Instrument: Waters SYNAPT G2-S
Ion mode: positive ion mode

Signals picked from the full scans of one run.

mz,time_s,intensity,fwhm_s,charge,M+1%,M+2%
343.075,600,4.2e2,25,-,-,-
187.096,600,3.3e2,19,-,-,-
368.423,600,2.6e2,74,-,-,-
134.070,600,2.5e2,27,-,-,-
237.111,600,2.5e2,43,-,-,-
152.118,600,2.2e2,22,-,-,-
245.134,600,1.7e2,35,-,-,-
413.269,604,3.3e2,35,-,-,-
247.168,604,2.8e2,19,-,-,-
315.135,604,2.4e2,50,-,-,-
104.070,604,1.9e2,31,-,-,-
273.184,604,1.9e2,39,-,-,-
149.083,604,1.8e2,46,-,-,-
368.773,604,1.4e2,22,-,-,-
215.125,607,1.0e3,241,1,16,-
405.171,607,3.3e2,123,-,-,-
285.203,607,2.9e2,141,-,-,-
139.097,607,2.7e2,43,-,-,-
231.119,607,2.6e2,30,-,-,-
327.074,607,2.1e2,46,-,-,-
150.128,607,1.9e2,66,-,-,-
147.093,607,1.7e2,59,-,-,-
257.135,610,7.0e2,27,-,-,-
273.094,610,5.6e2,105,-,-,-
251.237,610,4.3e2,143,-,-,-
284.293,610,3.0e2,28,-,-,-
248.135,610,1.9e2,133,-,-,-
123.508,610,1.8e2,36,-,-,-
140.069,610,1.5e2,82,-,-,-
495.338,615,8.2e2,27,-,-,-
427.337,615,7.9e2,31,-,-,-
317.120,615,7.7e2,77,-,-,-
252.876,615,3.4e2,66,-,-,-
436.855,615,2.6e2,39,-,-,-
179.106,615,2.3e2,74,-,-,-
175.017,615,2.2e2,22,-,-,-
166.084,618,2.7e2,110,-,-,-
320.863,618,2.4e2,38,-,-,-
530.847,618,2.4e2,46,-,-,-
139.050,618,2.2e2,36,-,-,-
314.081,618,2.1e2,67,-,-,-
462.857,618,2.1e2,24,-,-,-
611.181,618,2.1e2,51,-,-,-
130.065,618,2.0e2,113,-,-,-
498.898,618,1.7e2,59,-,-,-
103.075,623,2.6e2,54,-,-,-
135.091,623,2.6e2,28,-,-,-
174.089,623,2.3e2,51,-,-,-
213.146,623,1.7e2,89,-,-,-
175.585,623,1.6e2,23,-,-,-
273.166,627,9.9e2,249,-,-,-
163.097,627,3.6e2,114,-,-,-
281.082,627,2.2e2,16,-,-,-
347.181,627,2.1e2,23,-,-,-
148.087,631,3.0e2,157,-,-,-
402.357,631,2.8e2,77,-,-,-
151.123,631,2.7e2,58,-,-,-
368.872,631,2.3e2,50,-,-,-
449.197,631,2.1e2,82,-,-,-
289.126,631,2.0e2,46,-,-,-
430.388,631,1.8e2,118,-,-,-
224.030,631,1.7e2,31,-,-,-
247.117,635,3.1e2,23,-,-,-
210.193,635,2.0e2,82,-,-,-
175.133,635,2.0e2,31,-,-,-
161.096,635,1.8e2,47,-,-,-
259.153,635,1.6e2,31,-,-,-
136.022,635,1.5e2,55,-,-,-
174.081,638,2.6e2,49,-,-,-
213.112,638,2.4e2,36,-,-,-
305.157,638,1.9e2,62,-,-,-
307.151,643,9.1e2,224,1,21,-
251.237,643,5.4e2,191,-,-,-
123.056,643,3.2e2,47,-,-,-
385.291,643,2.6e2,20,-,-,-
326.380,643,2.3e2,49,-,-,-
166.098,643,2.3e2,31,-,-,-
227.152,643,1.8e2,52,-,-,-
234.894,643,1.2e2,28,-,-,-
301.071,646,4.3e2,52,-,-,-
394.871,646,3.6e2,44,-,-,-
347.179,646,3.3e2,39,-,-,-
373.219,646,2.2e2,36,-,-,-
238.224,651,2.9e2,168,-,-,-
421.232,651,2.8e2,63,-,-,-
236.172,651,2.7e2,36,-,-,-
718.830,651,1.7e2,75,-,-,-
343.131,651,1.7e2,28,-,-,-
133.076,651,1.2e2,20,-,-,-
291.156,654,2.8e2,86,-,-,-
157.576,654,2.5e2,28,-,-,-
323.124,654,2.1e2,67,-,-,-
203.107,654,1.6e2,31,-,-,-
818.762,654,1.5e2,39,-,-,-
249.222,654,1.5e2,28,-,-,-
209.190,659,1.1e3,121,-,-,-
125.082,659,7.8e2,196,-,-,-
582.397,659,6.6e2,15,-,-,-
132.062,659,5.7e2,24,-,-,-
349.035,659,5.6e2,81,-,-,-
213.110,659,4.4e2,197,-,-,-
375.213,659,4.1e2,125,-,-,-
301.161,659,3.6e2,98,-,-,-
273.146,659,2.3e2,79,-,-,-
333.091,659,2.3e2,86,-,-,-
347.185,659,2.0e2,31,-,-,-
265.252,662,3.3e2,91,-,-,-
277.104,662,2.9e2,31,-,-,-
282.224,662,2.6e2,47,-,-,-
337.109,662,2.6e2,36,-,-,-
220.142,662,2.5e2,60,-,-,-
144.993,662,2.2e2,118,-,-,-
246.080,662,1.7e2,62,-,-,-
195.173,662,1.3e2,28,-,-,-
457.269,666,6.6e2,24,-,-,-
332.330,666,4.8e2,60,-,-,-
227.124,666,3.4e2,67,-,-,-
351.098,666,3.2e2,145,-,-,-
420.884,666,2.2e2,47,-,-,-
156.011,666,2.1e2,110,-,-,-
334.065,671,5.4e2,102,-,-,-
457.273,671,4.3e2,39,-,-,-
441.294,671,4.3e2,20,-,-,-
194.117,671,2.7e2,43,-,-,-
289.127,671,2.7e2,39,-,-,-
410.847,671,2.4e2,31,-,-,-
268.850,674,3.8e2,49,-,-,-
200.863,674,3.5e2,35,-,-,-
290.072,674,3.3e2,32,-,-,-
611.417,674,3.1e2,23,-,-,-
315.179,674,2.7e2,63,-,-,-
787.581,674,2.3e2,50,-,-,-
301.140,674,2.2e2,129,-,-,-
366.139,674,2.0e2,83,-,-,-
136.064,674,1.4e2,35,-,-,-
286.951,674,1.2e2,35,-,-,-
375.214,679,6.5e2,63,-,-,-
261.131,679,6.0e2,52,-,-,-
608.945,679,4.0e2,20,-,-,-
109.076,679,3.2e2,55,-,-,-
178.123,679,2.5e2,58,-,-,-
430.386,679,2.2e2,50,-,-,-
103.075,679,2.1e2,70,-,-,-
164.118,679,1.8e2,35,-,-,-
817.654,679,1.6e2,35,-,-,-
335.058,679,1.4e2,32,-,-,-
305.156,679,1.4e2,24,-,-,-
354.284,682,4.4e2,83,-,-,-
138.103,682,3.9e2,32,-,-,-
247.167,682,3.4e2,79,-,-,-
141.091,682,2.7e2,168,-,-,-
377.119,682,2.4e2,102,-,-,-
165.112,682,2.2e2,43,-,-,-
216.839,682,1.9e2,35,-,-,-
249.049,682,1.6e2,20,-,-,-
135.002,682,1.4e2,22,-,-,-
233.011,682,1.4e2,51,-,-,-
259.152,682,1.2e2,58,-,-,-
225.043,687,3.4e2,75,-,-,-
650.847,687,3.0e2,20,-,-,-
148.085,687,2.6e2,55,-,-,-
179.106,687,2.3e2,127,-,-,-
149.082,687,2.0e2,91,-,-,-
234.894,687,1.9e2,39,-,-,-
550.633,687,1.9e2,32,-,-,-
251.161,687,1.8e2,40,-,-,-
269.137,687,1.8e2,39,-,-,-
255.124,687,1.7e2,32,-,-,-
274.873,687,1.7e2,51,-,-,-
153.067,687,1.6e2,19,-,-,-
223.205,690,7.9e2,167,-,-,-
291.111,690,6.5e2,191,-,-,-
110.071,690,4.2e2,99,-,-,-
550.623,690,2.9e2,71,-,-,-
279.154,690,2.4e2,32,-,-,-
177.092,690,1.9e2,47,-,-,-
421.145,690,1.6e2,42,-,-,-
251.124,690,1.5e2,42,-,-,-
685.196,694,4.8e2,47,-,-,-
301.074,694,4.8e2,119,-,-,-
108.081,694,2.7e2,119,-,-,-
176.118,694,2.6e2,79,-,-,-
121.040,694,2.4e2,55,-,-,-
239.125,694,2.0e2,39,-,-,-
320.864,694,1.8e2,39,-,-,-
189.113,694,1.8e2,58,-,-,-
446.879,694,1.7e2,31,-,-,-
132.513,694,1.6e2,31,-,-,-
656.795,694,1.6e2,47,-,-,-
110.009,694,1.5e2,43,-,-,-
190.911,694,1.4e2,63,-,-,-
705.129,698,6.6e2,16,-,-,-
282.220,698,4.2e2,62,-,-,-
215.088,698,3.4e2,50,-,-,-
243.119,698,3.4e2,176,-,-,-
707.122,698,3.3e2,24,-,-,-
218.106,698,2.7e2,19,-,-,-
231.121,698,2.2e2,94,-,-,-
133.076,698,1.9e2,50,-,-,-
436.860,698,1.3e2,22,-,-,-
